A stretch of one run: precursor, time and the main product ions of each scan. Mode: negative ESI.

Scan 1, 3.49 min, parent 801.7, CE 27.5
#mass/charge	Abund %
756.4	5.74
757.4	5.05
783.6	10.94
784.2	7.50
792.7	100.00
793.5	16.11

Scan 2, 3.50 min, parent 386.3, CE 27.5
#mass/charge	Abund %
252.9	2.52
271.2	26.78
272.2	2.79
307.3	2.01
311.3	15.67
324.3	3.18
328.2	100.00
329.3	14.47
342.5	11.19
368.0	5.92
369.4	2.93

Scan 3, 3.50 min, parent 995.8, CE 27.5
#mass/charge	Abund %
672.5	3.98
863.8	4.23
873.0	3.80
885.3	3.90
912.6	7.40
913.6	3.88
929.2	5.28
938.2	11.89
942.2	7.15
947.4	4.51
948.1	4.06
951.3	6.35
955.8	4.20
963.3	4.45
964.4	33.33
965.3	29.25
968.1	7.17
969.1	15.03
973.4	8.12
974.1	16.39
976.3	28.59
977.3	100.00
978.2	91.89
979.1	17.38
980.4	22.20
982.2	5.36
985.0	12.57
985.7	22.66

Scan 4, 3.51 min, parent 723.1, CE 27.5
#mass/charge	Abund %
689.1	3.86
696.6	6.90
703.0	7.11
703.7	7.84
707.8	100.00
710.1	2.70
710.9	2.08
712.1	8.26

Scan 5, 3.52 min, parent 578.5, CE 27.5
#mass/charge	Abund %
459.1	2.01
473.9	3.35
477.8	8.00
483.8	15.44
562.6	18.48
563.7	2.74
566.1	100.00
567.4	2.90
569.5	18.59

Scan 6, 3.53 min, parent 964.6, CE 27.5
#mass/charge	Abund %
667.0	2.02
689.1	3.22
702.2	2.17
708.3	2.50
716.9	7.50
717.6	6.83
925.8	3.42
937.7	4.55
938.4	26.10
943.2	9.78
943.8	100.00
944.4	59.57
946.9	7.26
947.7	2.03
949.3	21.97
950.0	69.48
952.6	19.64
953.3	5.47

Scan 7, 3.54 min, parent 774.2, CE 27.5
#mass/charge	Abund %
716.9	2.29
726.1	4.33
754.2	21.24
758.6	100.00
760.8	3.73
763.0	9.39

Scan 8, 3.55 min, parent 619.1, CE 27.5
#mass/charge	Abund %
473.8	2.10
478.0	6.40
483.9	15.65
541.4	2.29
603.1	15.84
606.7	100.00
608.2	3.06
610.1	3.84

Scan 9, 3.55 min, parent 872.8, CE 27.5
#mass/charge	Abund %
741.4	2.47
779.9	7.76
781.0	6.14
785.6	15.33
786.5	3.95
791.7	3.19
822.0	4.24
822.7	3.62
828.0	33.69
828.8	79.39
829.8	2.66
834.9	4.20
846.4	2.47
848.6	4.10
849.6	6.52
853.8	2.47
855.1	53.91
855.9	11.55
857.1	11.14
858.0	2.67
860.6	100.00
861.4	85.89
862.1	5.22

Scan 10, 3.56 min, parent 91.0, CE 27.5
#mass/charge	Abund %
58.9	4.20
71.0	4.96
88.9	2.85
91.0	100.00

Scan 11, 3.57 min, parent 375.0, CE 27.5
#mass/charge	Abund %
243.1	100.00
330.2	2.01
331.4	3.00
332.2	22.50

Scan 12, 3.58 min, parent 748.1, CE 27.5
#mass/charge	Abund %
517.0	5.25
667.1	2.54
688.9	17.72
690.1	3.23
692.5	11.03
698.9	6.46
703.6	75.29
705.6	2.14
708.1	6.10
709.2	6.49
710.2	8.62
711.1	4.24
711.9	2.08
714.5	100.00
715.5	3.54
721.3	4.19
728.1	7.24
729.0	2.50
732.6	56.01
736.8	24.21
737.5	7.34

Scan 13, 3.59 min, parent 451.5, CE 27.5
#mass/charge	Abund %
225.1	100.00
226.2	10.37
309.2	3.53
351.2	2.55
367.2	15.38
433.3	53.32
434.3	14.81

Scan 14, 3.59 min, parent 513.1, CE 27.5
#mass/charge	Abund %
385.3	3.33
394.7	3.44
425.0	7.80
451.3	100.00
468.3	5.98
469.3	12.01
493.0	6.37
494.2	7.02
495.3	4.79
496.2	2.39

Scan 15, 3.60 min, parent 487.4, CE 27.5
#mass/charge	Abund %
221.2	3.72
367.3	2.98
368.3	12.67
369.4	3.45
370.4	2.73
394.6	5.89
396.5	7.01
397.1	2.93
411.3	8.09
412.3	100.00
413.3	16.65
425.2	5.39
426.2	5.50
428.5	8.47
429.6	4.31
430.5	2.33
440.3	9.87
442.1	17.83
443.3	4.06
444.3	18.31
451.4	95.61
452.4	13.96
463.2	17.11
468.2	15.45
469.6	18.57
470.4	10.14
471.4	3.76

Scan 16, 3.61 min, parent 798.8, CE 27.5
#mass/charge	Abund %
517.1	2.91
708.4	2.57
749.8	7.66
750.5	2.57
754.3	62.26
755.1	5.99
755.8	2.13
761.0	9.25
761.6	2.92
765.3	100.00
766.3	5.33
775.6	13.57
776.3	3.58
778.8	3.76
783.3	21.92
785.5	2.86
787.9	12.92

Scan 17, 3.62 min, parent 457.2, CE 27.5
#mass/charge	Abund %
311.2	4.94
313.2	15.22
314.2	4.10
343.1	15.56
345.2	100.00
346.3	20.95
375.2	50.63
376.4	17.74
377.2	98.58
378.3	18.40

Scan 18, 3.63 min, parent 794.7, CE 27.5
#mass/charge	Abund %
717.2	2.44
742.4	6.07
743.4	5.47
761.4	2.22
776.7	19.24
777.5	7.10
785.4	100.00
786.1	70.12
787.1	2.43

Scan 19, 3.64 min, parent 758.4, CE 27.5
#mass/charge	Abund %
679.2	7.41
683.3	4.77
689.4	9.53
693.7	5.15
697.6	9.34
698.9	11.35
699.8	6.59
702.3	5.86
703.4	5.66
704.2	7.41
705.1	6.90
714.8	5.04
717.8	38.26
721.7	14.55
722.3	7.96
727.8	56.01
732.0	15.10
733.6	48.56
736.4	22.79
737.8	50.29
738.4	5.80
739.3	9.23
742.2	100.00
743.4	82.76
744.2	16.61
746.2	12.94
748.2	61.13
749.0	13.49

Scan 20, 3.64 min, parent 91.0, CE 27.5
#mass/charge	Abund %
59.0	4.24
71.0	7.71
89.0	3.52
90.9	100.00

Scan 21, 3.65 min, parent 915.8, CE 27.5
#mass/charge	Abund %
871.6	3.33
872.3	2.07
897.4	3.16
898.1	7.52
906.9	100.00
908.0	3.73

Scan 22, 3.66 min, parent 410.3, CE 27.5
#mass/charge	Abund %
127.9	27.51
146.0	5.29
154.1	2.62
219.1	13.92
263.0	58.94
264.0	9.03
281.1	51.66
282.3	8.69
331.3	20.69
348.2	3.97
366.5	4.61
367.2	4.11
374.1	5.76
391.2	2.61
392.2	100.00
393.3	22.23

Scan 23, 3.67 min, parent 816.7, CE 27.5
#mass/charge	Abund %
397.0	12.37
456.4	31.20
491.5	17.05
575.3	11.86
585.6	36.96
602.0	19.02
708.3	17.18
710.8	25.76
712.6	16.52
733.8	35.99
744.1	14.25
747.4	15.60
753.5	16.39
762.8	15.26
772.4	35.64
775.1	10.35
779.8	21.62
785.0	12.96
793.6	68.85
794.9	11.16
796.2	42.19
798.4	45.70
799.1	13.85
800.9	39.94
802.0	10.94
802.7	15.37
805.8	100.00
807.6	61.57

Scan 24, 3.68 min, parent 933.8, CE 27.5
#mass/charge	Abund %
485.2	3.90
539.4	3.45
591.4	13.16
592.3	6.32
637.2	5.16
646.1	5.48
672.7	4.36
674.6	6.37
675.4	3.26
681.6	49.56
682.5	14.05
700.8	10.19
701.7	7.28
709.8	100.00
710.6	77.54
711.5	4.36
758.5	4.63
767.8	14.40
833.7	13.27
863.6	3.29
902.7	5.52
912.6	2.77
914.6	2.73
915.6	3.57
916.3	4.70
920.0	3.20
924.4	12.55
925.1	7.90

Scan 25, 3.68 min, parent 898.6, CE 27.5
#mass/charge	Abund %
628.3	3.91
776.6	2.07
785.9	21.23
786.8	4.61
837.9	3.41
839.8	11.72
846.9	9.92
847.8	3.84
852.1	2.56
852.9	4.04
854.8	25.32
855.5	6.17
861.7	51.51
862.6	9.10
864.9	2.26
867.4	5.88
876.4	100.00
877.1	93.26
879.5	3.25
881.2	5.29
882.3	3.63
883.5	11.16
884.2	4.57

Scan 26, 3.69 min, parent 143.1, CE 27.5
#mass/charge	Abund %
99.1	1.33
125.1	1.50
143.0	100.00

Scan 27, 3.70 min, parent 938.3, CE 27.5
#mass/charge	Abund %
575.3	17.04
587.2	12.94
605.2	34.77
606.3	18.26
617.3	6.90
635.3	100.00
636.3	23.93
838.2	11.08
883.0	6.20
884.8	17.11
893.6	48.05
894.5	7.16
895.1	7.04
898.1	12.82
899.1	19.53
906.1	11.03
906.9	23.85
907.6	44.36
908.5	12.74
914.0	27.10
915.0	31.59
916.0	27.10
916.7	44.75
920.2	82.62
921.1	19.57
923.5	13.48
924.6	39.09
928.8	25.27

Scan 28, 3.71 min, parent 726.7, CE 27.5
#mass/charge	Abund %
483.6	2.10
674.3	4.50
695.9	10.29
696.6	7.95
700.2	4.05
702.0	3.25
706.1	2.11
706.8	12.03
707.7	2.58
708.6	4.42
711.4	100.00
713.3	2.55
715.7	3.84
716.7	2.48

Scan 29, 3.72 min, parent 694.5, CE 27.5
#mass/charge	Abund %
672.5	7.00
673.2	2.29
678.9	2.42
683.5	100.00

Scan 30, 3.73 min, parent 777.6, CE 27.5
#mass/charge	Abund %
484.1	2.92
709.2	2.85
716.9	6.79
717.6	4.98
726.2	12.82
727.2	3.56
757.9	12.78
762.0	100.00
764.3	8.64
766.6	5.38

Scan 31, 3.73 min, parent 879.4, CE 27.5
#mass/charge	Abund %
482.4	10.78
483.4	2.83
485.3	2.37
591.4	2.23
618.2	3.88
627.0	18.93
627.9	3.73
645.6	2.08
646.5	6.91
647.6	2.37
654.4	5.43
655.7	100.00
656.6	12.08
703.9	5.87
704.7	4.11
713.2	9.49
751.0	5.58
751.9	2.34
778.7	3.44
779.5	6.29
819.7	2.49
841.9	5.98
848.2	4.04
849.4	3.16
861.4	6.39
870.2	31.05

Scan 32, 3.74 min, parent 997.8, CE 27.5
#mass/charge	Abund %
648.3	3.56
710.1	6.24
718.5	2.57
719.4	10.36
720.5	4.18
736.7	3.77
738.7	7.48
745.7	38.31
746.5	4.48
764.1	3.23
765.2	17.05
773.3	12.63
774.1	100.00
775.1	15.92
822.6	9.27
823.6	2.95
831.8	8.83
869.6	2.28
897.7	6.55
898.4	3.56
960.0	3.36
967.1	2.23
979.7	6.90
980.6	4.90
988.6	13.07

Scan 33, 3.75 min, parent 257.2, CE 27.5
#mass/charge	Abund %
195.2	54.74
196.2	5.75
239.2	100.00
240.2	14.70

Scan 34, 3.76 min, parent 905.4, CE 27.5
#mass/charge	Abund %
591.4	14.81
646.2	20.83
647.1	5.30
672.4	2.74
673.3	2.74
674.6	15.23
681.7	73.93
682.5	22.11
700.0	2.31
701.1	6.76
709.3	23.36
710.1	100.00
711.1	17.21
758.8	9.21
759.7	5.34
767.6	15.89
794.4	7.40
795.3	3.95
805.3	16.61
806.1	2.61
812.2	3.63
827.9	3.28
840.9	2.46
874.6	5.15
881.3	7.25
887.5	5.30
888.5	6.85
896.0	9.22

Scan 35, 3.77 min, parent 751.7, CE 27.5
#mass/charge	Abund %
462.2	3.15
506.8	8.03
516.8	17.27
517.7	11.01
599.4	2.16
621.4	3.99
642.2	2.19
660.4	3.35
674.1	10.52
675.0	2.39
696.0	48.44
697.0	10.03
702.4	15.98
706.9	49.54
708.1	13.57
709.4	9.94
713.5	13.59
718.0	100.00
718.9	10.15
720.5	2.46
730.5	4.60
731.6	8.42
735.3	4.35
736.0	84.81
738.1	6.94
739.2	4.31
740.5	18.01
741.3	4.11

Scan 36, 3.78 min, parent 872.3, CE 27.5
#mass/charge	Abund %
397.3	2.46
468.3	14.38
485.2	2.85
584.8	2.89
611.8	2.64
612.6	2.44
620.1	23.90
639.2	8.54
639.9	7.60
647.3	2.51
648.6	100.00
649.4	22.07
677.4	3.60
697.1	11.49
706.0	6.95
737.5	2.37
739.4	23.80
740.4	5.61
772.2	6.44
773.0	4.72
841.4	3.49
842.5	2.40
849.2	3.45
853.7	3.80
854.6	4.61
858.3	3.67
863.0	31.05
864.0	2.56

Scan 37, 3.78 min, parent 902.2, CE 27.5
#mass/charge	Abund %
691.2	2.93
728.4	2.79
820.8	2.18
835.6	2.52
842.6	2.12
850.0	5.19
850.8	5.76
856.2	26.68
857.2	5.61
862.3	2.07
865.1	60.40
866.1	16.05
871.2	30.59
872.3	16.76
873.0	2.06
878.2	16.64
879.9	84.18
880.7	100.00
881.6	14.58
884.6	4.73
887.0	42.09
887.7	59.03
888.7	2.12

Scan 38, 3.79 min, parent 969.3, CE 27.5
#mass/charge	Abund %
648.4	3.66
710.2	29.93
711.2	6.14
719.4	12.12
720.3	8.09
736.8	9.24
738.6	10.87
739.4	7.44
745.3	50.73
746.0	33.42
746.7	14.49
764.7	7.07
765.3	5.07
766.1	4.67
773.2	14.50
774.2	100.00
775.0	18.85
822.8	11.72
823.6	3.40
831.7	14.14
832.4	3.07
869.3	16.28
876.7	3.00
938.1	3.03
951.0	4.88
951.7	7.12
959.9	7.03
960.6	3.37

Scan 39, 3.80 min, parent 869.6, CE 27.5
#mass/charge	Abund %
522.2	3.04
528.3	2.30
618.4	3.77
659.3	4.32
694.5	4.11
738.4	100.00
739.4	33.42

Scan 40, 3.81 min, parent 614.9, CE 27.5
#mass/charge	Abund %
423.5	10.78
566.4	2.96
570.7	8.17
577.1	7.90
581.6	100.00
594.9	4.21
598.1	2.47
599.4	51.22
600.3	2.26
601.3	7.17
603.8	10.63

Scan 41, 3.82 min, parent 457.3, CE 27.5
#mass/charge	Abund %
299.2	2.13
311.3	6.11
313.1	20.65
314.3	3.28
343.1	21.78
345.1	100.00
346.2	23.38
375.2	54.83
376.4	18.57
377.2	98.97
378.3	19.79

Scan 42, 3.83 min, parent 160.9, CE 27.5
#mass/charge	Abund %
54.9	2.32
59.1	15.65
71.1	27.10
73.1	33.54
81.0	3.12
82.9	7.02
85.0	29.96
86.8	4.99
89.0	10.21
96.9	18.38
99.0	25.98
101.0	63.57
113.0	87.40
116.1	15.01
116.9	87.89
129.1	9.92
131.1	20.64
133.1	5.67
140.8	3.03
143.0	100.00
146.2	9.09
161.1	37.89

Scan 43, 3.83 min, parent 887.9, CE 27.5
#mass/charge	Abund %
472.3	14.04
487.2	23.13
496.6	8.00
715.1	7.60
795.1	3.58
795.9	3.44
800.6	16.14
825.8	31.81
826.6	17.25
827.6	4.47
832.2	6.73
833.4	15.92
834.3	4.41
837.3	14.60
838.4	8.48
843.4	100.00
844.4	24.84
856.1	4.34
865.1	17.72
865.9	11.79
866.8	4.25
868.2	6.54
869.5	35.11
870.3	28.83
871.5	8.34
872.3	5.49
875.6	45.09
876.4	4.77

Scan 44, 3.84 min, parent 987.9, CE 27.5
#mass/charge	Abund %
728.7	32.69
729.5	3.31
755.3	5.91
756.4	11.82
757.2	24.02
764.2	87.74
765.1	18.63
783.7	5.81
791.9	24.51
792.8	100.00
793.6	22.51
841.1	8.88
841.9	5.11
850.2	17.90
851.0	4.11
859.5	4.24
876.3	2.38
887.7	26.51
888.6	6.70
894.5	4.09
910.2	9.16
911.1	2.87
923.0	4.10
923.8	2.03
956.9	8.11
969.8	10.33
970.7	3.08
978.7	8.18

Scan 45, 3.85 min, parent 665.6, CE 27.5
#mass/charge	Abund %
487.3	2.64
600.4	2.33
632.4	100.00
645.7	2.77
651.8	15.81
653.5	2.31

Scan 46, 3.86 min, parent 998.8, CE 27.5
#mass/charge	Abund %
499.4	4.54
681.3	3.57
739.7	15.93
756.6	3.84
761.3	7.82
768.2	18.87
769.3	5.49
775.1	82.81
776.1	25.37
778.4	12.26
779.5	4.29
792.4	6.70
794.9	5.52
802.6	26.37
803.8	100.00
804.7	22.38
853.4	5.37
861.2	23.84
862.1	8.34
887.2	11.53
888.1	3.64
898.8	14.87
905.0	11.08
968.8	15.71
969.7	4.96
976.2	4.10
978.0	95.90
989.8	5.79

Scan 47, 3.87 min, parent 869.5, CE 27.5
#mass/charge	Abund %
461.3	2.44
522.4	4.10
528.4	2.17
618.3	2.57
659.4	3.41
694.3	4.39
738.4	100.00
739.4	35.82
846.2	2.38

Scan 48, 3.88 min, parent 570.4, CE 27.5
#mass/charge	Abund %
376.2	36.52
377.3	6.88
388.2	4.41
390.3	3.04
408.2	100.00
409.2	21.17
432.2	3.16
538.2	7.02
552.3	3.31

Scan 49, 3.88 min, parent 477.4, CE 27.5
#mass/charge	Abund %
233.2	2.41
305.1	2.07
343.3	3.66
391.3	100.00
392.4	18.73
415.3	63.77
416.3	16.48
434.3	2.23
441.5	2.65
459.3	60.11
460.4	9.95

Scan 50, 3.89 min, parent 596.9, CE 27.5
#mass/charge	Abund %
423.6	13.06
551.5	3.20
555.9	2.82
559.1	4.09
563.5	6.57
564.2	2.15
574.0	10.78
577.1	7.89
578.4	33.01
580.7	10.46
581.4	13.49
584.7	20.09
585.4	7.32
586.0	100.00

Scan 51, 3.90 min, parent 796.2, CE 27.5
#mass/charge	Abund %
716.9	11.25
717.7	7.92
727.1	14.62
736.8	8.12
741.8	13.17
746.6	7.63
751.7	10.65
753.2	6.42
755.5	38.11
756.2	14.05
759.7	19.92
760.8	7.14
761.8	5.13
765.2	37.45
765.9	27.25
769.4	16.32
770.3	12.83
771.3	39.67
772.0	18.02
774.0	14.58
775.2	43.55
776.1	31.03
778.1	6.20
780.2	75.49
781.6	75.49
784.2	16.46
785.5	7.11
786.1	100.00

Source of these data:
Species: Rattus norvegicus
Acquired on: Thermo Q Exactive Orbitrap
This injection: method: negative mode, reversed phase C18-PFP; material: brain tissue; chromatography: Reversed phase; ACE Excel 2 C18-PFP (100 x 2.1mm, 2um)
Title: Cocaine administration and withdrawal
